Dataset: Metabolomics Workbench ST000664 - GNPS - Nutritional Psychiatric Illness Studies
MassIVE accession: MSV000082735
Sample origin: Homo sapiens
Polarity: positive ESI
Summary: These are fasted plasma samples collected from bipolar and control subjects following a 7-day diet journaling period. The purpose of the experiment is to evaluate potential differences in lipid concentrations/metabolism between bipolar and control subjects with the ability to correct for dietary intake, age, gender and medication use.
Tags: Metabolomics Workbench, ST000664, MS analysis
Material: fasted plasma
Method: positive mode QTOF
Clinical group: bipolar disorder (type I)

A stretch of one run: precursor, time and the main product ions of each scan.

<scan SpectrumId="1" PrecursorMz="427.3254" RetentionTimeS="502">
<m_z>59.0622 79.0574 86.0985 95.0868 104.1077 118.9215 136.9349 162.9469 180.9593 180.9885 184.0713 184.0775 222.0204 232.9812 232.9919 233.1373 240.0234 264.2679 295.2078 308.2109 324.3256 324.9055 376.3996 397.7947 400.1945 402.4224 406.3304 406.3584 412.3273 418.3225 418.8227 427.3269</m_z>
<RelativeIntensity>5 6 17 7 7 15 6 168 6 6 12 9 51 18 7 5 13 97 25 6 13 6 20 7 12 12 24 14 17 241 32 1000</RelativeIntensity>
</scan>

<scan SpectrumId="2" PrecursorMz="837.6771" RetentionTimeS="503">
<m_z>654.6117 778.6036 834.9914 837.6757</m_z>
<RelativeIntensity>126 251 8 1000</RelativeIntensity>
</scan>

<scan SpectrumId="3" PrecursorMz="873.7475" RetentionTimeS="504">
<m_z>184.0737 815.6950 873.7476</m_z>
<RelativeIntensity>180 1000 147</RelativeIntensity>
</scan>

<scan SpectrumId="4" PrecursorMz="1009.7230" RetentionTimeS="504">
<m_z>184.0733 815.6938 1009.7229</m_z>
<RelativeIntensity>115 1000 225</RelativeIntensity>
</scan>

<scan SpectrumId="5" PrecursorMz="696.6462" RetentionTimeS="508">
<m_z>83.0887 100.1133 295.1961 296.1987 313.2076 323.2244 324.2285 341.2401 369.2307 370.2314 380.2545 398.2585 581.5345 635.4984 636.4897 696.6442</m_z>
<RelativeIntensity>25 414 61 44 12 72 70 13 8 9 13 9 109 21 292 1000</RelativeIntensity>
</scan>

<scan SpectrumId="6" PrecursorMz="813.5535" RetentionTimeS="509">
<m_z>184.0739 217.0178 264.2687 265.2716 615.6265 619.5224 632.6281 633.6336 651.6442 672.6373 795.6825 811.0604 813.5473</m_z>
<RelativeIntensity>1000 597 111 63 80 942 44 259 36 22 657 24 551</RelativeIntensity>
</scan>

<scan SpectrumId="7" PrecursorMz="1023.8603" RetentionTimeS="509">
<m_z>184.0745 427.3234 627.5463 725.0988 725.5913 726.0936 829.7032 1006.7869 1023.8561</m_z>
<RelativeIntensity>61 37 21 37 1000 96 620 38 466</RelativeIntensity>
</scan>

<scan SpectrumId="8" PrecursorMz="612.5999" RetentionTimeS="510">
<m_z>264.2671 265.2526 313.2717 339.2876 577.5148 579.5217 579.5435 594.6069 595.5367 612.6054</m_z>
<RelativeIntensity>296 27 443 493 1000 24 20 65 78 557</RelativeIntensity>
</scan>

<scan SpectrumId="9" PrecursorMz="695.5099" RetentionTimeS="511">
<m_z>295.1929 313.2014 323.2249 341.2354 351.2201 369.2291 379.2514 397.2559 579.4630 579.5298 580.5320 635.4861 653.4955 678.5044 695.5081</m_z>
<RelativeIntensity>94 14 157 30 12 13 23 7 16 10 265 356 12 8 1000</RelativeIntensity>
</scan>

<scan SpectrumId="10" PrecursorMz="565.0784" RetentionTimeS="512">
<m_z>116.9682 195.0354 268.9497 310.9955 329.0066 353.0430 371.0534 565.0839</m_z>
<RelativeIntensity>28 247 28 46 112 31 1000 85</RelativeIntensity>
</scan>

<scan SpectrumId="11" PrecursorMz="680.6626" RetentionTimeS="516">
<m_z>59.0629 245.2268 263.2353 379.2894 381.3002 383.3136 407.3139 409.3285 435.3390 439.1996 495.2656 519.4413 521.4544 547.4713 551.3212 575.4994 604.6017 607.3865 621.0427 622.6108 662.6359 663.4492 663.5434 680.6597</m_z>
<RelativeIntensity>177 11 35 11 34 363 504 54 11 15 44 25 36 16 46 497 42 61 13 10 18 182 15 1000</RelativeIntensity>
</scan>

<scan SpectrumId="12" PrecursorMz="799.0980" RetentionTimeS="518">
<m_z>59.0634 217.0176 393.0338 411.0454 587.0572 605.0715 799.1002</m_z>
<RelativeIntensity>107 602 31 1000 60 317 179</RelativeIntensity>
</scan>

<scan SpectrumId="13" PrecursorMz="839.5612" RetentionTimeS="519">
<m_z>184.0733 217.0172 645.5386 655.6148 656.6207 762.4940 774.5322 779.6110 780.6127 839.5737</m_z>
<RelativeIntensity>57 380 1000 52 211 40 21 69 483 676</RelativeIntensity>
</scan>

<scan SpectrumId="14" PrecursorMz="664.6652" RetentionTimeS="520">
<m_z>59.0635 266.2829 278.2832 279.2878 280.2896 296.2940 297.2988 496.2719 552.3342 587.0441 606.6121 608.3922 616.6282 628.6264 629.5383 646.6342 647.5472 664.6655</m_z>
<RelativeIntensity>143 7 42 64 22 7 10 7 8 8 27 15 8 33 37 292 26 1000</RelativeIntensity>
</scan>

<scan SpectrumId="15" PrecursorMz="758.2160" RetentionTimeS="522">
<m_z>147.0658 184.0734 207.0316 221.0835 266.9969 281.0512 295.1028 299.0611 326.9653 341.0173 355.0688 359.0276 415.0342 429.0881 503.1059 698.4858 758.2153</m_z>
<RelativeIntensity>17 108 12 34 10 156 10 13 16 78 56 7 54 84 122 6 1000</RelativeIntensity>
</scan>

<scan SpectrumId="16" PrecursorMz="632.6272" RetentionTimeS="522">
<m_z>262.2511 263.2544 266.2831 268.2995 284.2970 286.3121 327.2944 331.3354 366.3766 593.5320 593.5524 595.5656 597.5236 597.5637 614.6179 615.6167 630.5988 632.6295</m_z>
<RelativeIntensity>6 13 142 26 22 7 7 6 15 8 18 10 7 63 219 9 11 1000</RelativeIntensity>
</scan>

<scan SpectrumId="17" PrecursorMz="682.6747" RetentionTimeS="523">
<m_z>59.0631 60.0639 278.2950 385.3376 577.5016 606.5983 606.6096 619.6183 624.6309 647.5823 664.6534 665.4214 665.4638 682.6791</m_z>
<RelativeIntensity>173 5 11 12 6 8 6 6 27 6 20 13 17 1000</RelativeIntensity>
</scan>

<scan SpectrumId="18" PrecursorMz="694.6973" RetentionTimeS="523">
<m_z>59.0633 407.2565 579.5315 618.6185 676.6435</m_z>
<RelativeIntensity>182 24 1000 71 30</RelativeIntensity>
</scan>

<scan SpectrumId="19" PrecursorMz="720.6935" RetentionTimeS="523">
<m_z>59.0635 184.0734 579.5351 605.5513 619.5312 633.6387 635.5575 644.6145 644.6357 662.6475 720.6934</m_z>
<RelativeIntensity>63 13 112 24 7 7 33 5 9 7 1000</RelativeIntensity>
</scan>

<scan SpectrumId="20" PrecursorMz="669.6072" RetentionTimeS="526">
<m_z>59.0633 264.2650 265.2705 282.2815 283.2838 300.2910 301.3017 369.3882 564.5104 633.5887 633.6341 634.5674 634.5996 651.6436 667.4609</m_z>
<RelativeIntensity>1000 46 48 52 49 49 28 32 39 25 127 25 46 879 43</RelativeIntensity>
</scan>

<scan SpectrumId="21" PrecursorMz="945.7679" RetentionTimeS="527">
<m_z>59.0629 195.0368 229.1688 253.0847 309.1353 335.1245 619.5294 647.6234 659.6153 758.5870 778.6219 833.6973 837.6833 838.6844 887.6811 887.7694 928.7119 945.7762</m_z>
<RelativeIntensity>17 12 6 6 9 23 27 13 19 14 10 11 11 11 18 26 11 1000</RelativeIntensity>
</scan>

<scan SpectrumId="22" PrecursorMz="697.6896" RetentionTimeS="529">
<m_z>59.0632 135.1169 147.1181 149.1341 161.1342 175.1508 243.2128 257.2207 293.2113 294.2129 311.2214 312.2243 369.3504 370.3549 413.3169 580.5292 582.5434 637.4962 679.6005 680.5693 695.3674 697.6921</m_z>
<RelativeIntensity>645 29 29 24 39 22 49 29 109 84 91 63 566 1000 23 54 241 27 46 270 59 462</RelativeIntensity>
</scan>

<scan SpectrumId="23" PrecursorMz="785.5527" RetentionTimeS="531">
<m_z>184.0726 185.0754 323.2265 324.2247 325.2342 341.2997 359.3117 427.2459 483.3839 648.5436 663.5192 663.5468 664.5054 665.5266 723.4627 723.5007 723.5369 724.5303 724.5556 725.5438 726.4766 726.5204 768.5454</m_z>
<RelativeIntensity>513 48 61 32 42 58 84 109 45 30 56 23 29 230 24 24 55 119 32 1000 44 368 33</RelativeIntensity>
</scan>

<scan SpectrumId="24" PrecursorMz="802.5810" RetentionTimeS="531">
<m_z>184.0733 185.0767 267.2673 341.3033 359.3137 427.2487 483.3812 767.5454 785.5547 802.5827</m_z>
<RelativeIntensity>275 30 99 552 706 1000 230 45 124 188</RelativeIntensity>
</scan>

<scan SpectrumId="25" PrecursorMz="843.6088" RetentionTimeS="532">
<m_z>59.0627 184.0726 217.0168 218.0213 647.5731 648.5562 649.5584 723.5359 783.5583 785.5743 825.7113 841.0522</m_z>
<RelativeIntensity>42 1000 285 85 22 121 461 118 33 36 58 28</RelativeIntensity>
</scan>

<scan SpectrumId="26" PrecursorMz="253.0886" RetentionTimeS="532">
<m_z>59.0637 88.9381 116.9686 134.9785 152.9882 195.0373 253.0905</m_z>
<RelativeIntensity>456 26 712 68 28 1000 106</RelativeIntensity>
</scan>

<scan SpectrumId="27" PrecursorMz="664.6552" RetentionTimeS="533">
<m_z>263.2570 264.2572 266.2865 298.3144 316.3198 323.2210 552.3323 608.3926 628.6312 646.5987 646.6415 647.5430 664.6559</m_z>
<RelativeIntensity>62 29 25 65 34 23 20 21 59 53 1000 27 720</RelativeIntensity>
</scan>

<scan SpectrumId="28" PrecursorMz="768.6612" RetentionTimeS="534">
<m_z>102.0922 109.1022 144.1035 155.0993 184.0726 282.2672 310.3050 328.2684 341.2930 341.3113 361.2605 361.2885 381.2892 439.3374 441.3113 442.3122 467.3663 495.4043 523.4194 523.4775 551.4935 579.5365 607.5554 627.5287 647.5629 663.5409 690.5400 707.5697 708.5616 709.5682 709.5886 733.4876 733.6476 736.5252 751.5189 768.6638</m_z>
<RelativeIntensity>34 20 120 24 167 28 116 13 17 26 52 17 15 12 29 16 405 357 18 40 18 346 19 211 198 20 21 16 487 95 30 53 30 27 57 1000</RelativeIntensity>
</scan>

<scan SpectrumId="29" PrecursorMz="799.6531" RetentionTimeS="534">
<m_z>59.0603 59.0649 184.0721 185.0820 217.0170 218.0192 339.2012 411.0449 412.0438 412.0617 413.2294 525.4006 605.0633 606.0625 607.5676 608.5618 609.5559 642.5713 642.6142 679.4919 679.5093 702.5443 721.5038 738.5165 739.4794 739.5160 739.5477 764.5621 781.6498 799.6553</m_z>
<RelativeIntensity>11 7 230 8 77 9 8 143 6 9 9 17 21 18 57 60 7 7 7 43 11 12 16 26 12 94 39 12 16 1000</RelativeIntensity>
</scan>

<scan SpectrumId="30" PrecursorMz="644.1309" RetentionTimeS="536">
<m_z>341.3052 342.3086 343.3117 607.5635 608.5654 609.5699 626.5750 627.5784</m_z>
<RelativeIntensity>279 350 75 61 1000 826 41 25</RelativeIntensity>
</scan>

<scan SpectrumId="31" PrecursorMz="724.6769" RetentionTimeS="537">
<m_z>83.0876 100.1132 323.2253 324.2278 341.2401 342.2383 380.2517 397.2592 608.4954 622.5029 664.5277 707.5205 724.6761</m_z>
<RelativeIntensity>17 380 109 86 25 17 15 11 13 9 267 11 1000</RelativeIntensity>
</scan>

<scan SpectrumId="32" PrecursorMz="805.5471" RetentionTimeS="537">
<m_z>184.0744 185.0773 341.3072 342.3080 360.3248 363.2930 405.2289 423.2455 428.2560 430.2536 608.5776 647.5568 745.5295 805.5500</m_z>
<RelativeIntensity>101 28 26 23 50 25 135 22 32 29 37 57 1000 431</RelativeIntensity>
</scan>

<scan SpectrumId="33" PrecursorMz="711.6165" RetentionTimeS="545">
<m_z>59.0635 60.0590 60.0683 551.4879 552.4780 634.6369 635.6539 653.6532 711.6195</m_z>
<RelativeIntensity>554 20 17 27 21 28 100 81 1000</RelativeIntensity>
</scan>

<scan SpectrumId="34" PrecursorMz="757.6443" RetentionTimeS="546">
<m_z>59.0632 184.0754 185.0833 370.3596 552.5108 574.4768 579.5168 607.5516 607.5916 613.8767 653.5728 672.6199 675.5467 675.6260 675.6549 695.5490 698.4422 699.4928 721.4596 740.5826 757.6417</m_z>
<RelativeIntensity>51 58 16 8 14 21 23 10 14 14 12 104 15 99 10 15 21 31 37 5 1000</RelativeIntensity>
</scan>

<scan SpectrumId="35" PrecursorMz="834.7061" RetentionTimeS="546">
<m_z>184.0725 195.0351 196.0406 281.0471 355.0675 356.0696 429.1054 521.4542 533.4194 535.4205 535.4377 537.4481 547.4751 549.4586 549.4854 561.4472 561.4631 563.4406 563.4616 575.5095 577.5195 589.4767 591.5017 598.6095 605.5499 647.5047 648.5591 715.4673 754.5961 774.5943 775.5153 775.5364 817.6910 817.7206 832.0312 834.7032</m_z>
<RelativeIntensity>115 102 33 35 64 26 23 25 46 90 98 149 47 28 56 81 36 31 93 225 105 82 36 31 61 23 23 37 35 31 25 28 63 47 42 1000</RelativeIntensity>
</scan>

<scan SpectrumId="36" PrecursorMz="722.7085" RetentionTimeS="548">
<m_z>59.0634 95.0860 264.2658 278.2814 369.3507 423.3485 425.3619 437.3644 449.3674 451.3690 451.3914 463.3788 465.3865 477.3963 547.4766 561.4882 575.5052 579.3688 581.5396 589.5129 607.5683 635.6540 646.6396 646.6619 663.5179 663.5446 704.5950 704.6801 705.4890 720.3926 722.7104</m_z>
<RelativeIntensity>126 5 14 13 56 6 50 12 12 11 6 37 5 11 6 94 9 8 13 18 22 10 25 15 6 8 6 17 26 7 1000</RelativeIntensity>
</scan>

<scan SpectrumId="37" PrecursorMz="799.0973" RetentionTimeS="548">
<m_z>217.0180 393.0374 411.0464 587.0631 605.0734 799.0959</m_z>
<RelativeIntensity>560 29 1000 47 340 178</RelativeIntensity>
</scan>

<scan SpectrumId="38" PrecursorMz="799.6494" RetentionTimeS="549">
<m_z>59.0627 184.0731 217.0171 218.0218 411.0443 412.0480 552.4974 587.0699 597.4893 598.4764 605.0718 606.0569 606.0805 647.5516 739.5075 739.5591 739.5992 740.5326 797.0201 799.6593</m_z>
<RelativeIntensity>44 95 216 10 287 67 8 11 10 6 81 14 25 13 7 22 17 7 7 1000</RelativeIntensity>
</scan>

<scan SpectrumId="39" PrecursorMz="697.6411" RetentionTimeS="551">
<m_z>59.0633 147.1154 339.2868 340.2903 341.3005 342.3019 369.3431 369.3623 370.3529 384.3135 394.2979 395.3186 397.3107 398.3283 410.3404 423.3374 424.3605 440.3875 495.4211 536.4655 538.4969 578.5276 580.5224 580.5495 582.5351 582.5887 634.6669 652.6554 661.6807 662.6046 679.6703 679.6846 680.4211 680.5942 681.0342 697.6374</m_z>
<RelativeIntensity>163 5 26 21 14 20 8 14 46 6 8 8 8 11 20 33 18 6 9 30 55 10 24 38 197 14 11 22 30 38 19 36 15 7 11 1000</RelativeIntensity>
</scan>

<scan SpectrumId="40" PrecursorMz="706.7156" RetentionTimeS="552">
<m_z>59.0636 135.1141 147.1162 161.1336 184.0726 259.2477 303.2299 339.2893 367.3311 369.3517 385.3379 385.3572 407.3486 512.5201 591.5363 591.5712 591.5961 629.5050 629.5315 647.5519 648.5601 671.5696 671.6004 688.5931 688.6408 688.6964 689.5616 689.7236 706.7097</m_z>
<RelativeIntensity>82 22 29 21 43 30 48 50 29 1000 23 42 30 25 22 29 22 37 43 525 215 244 82 39 24 24 86 29 554</RelativeIntensity>
</scan>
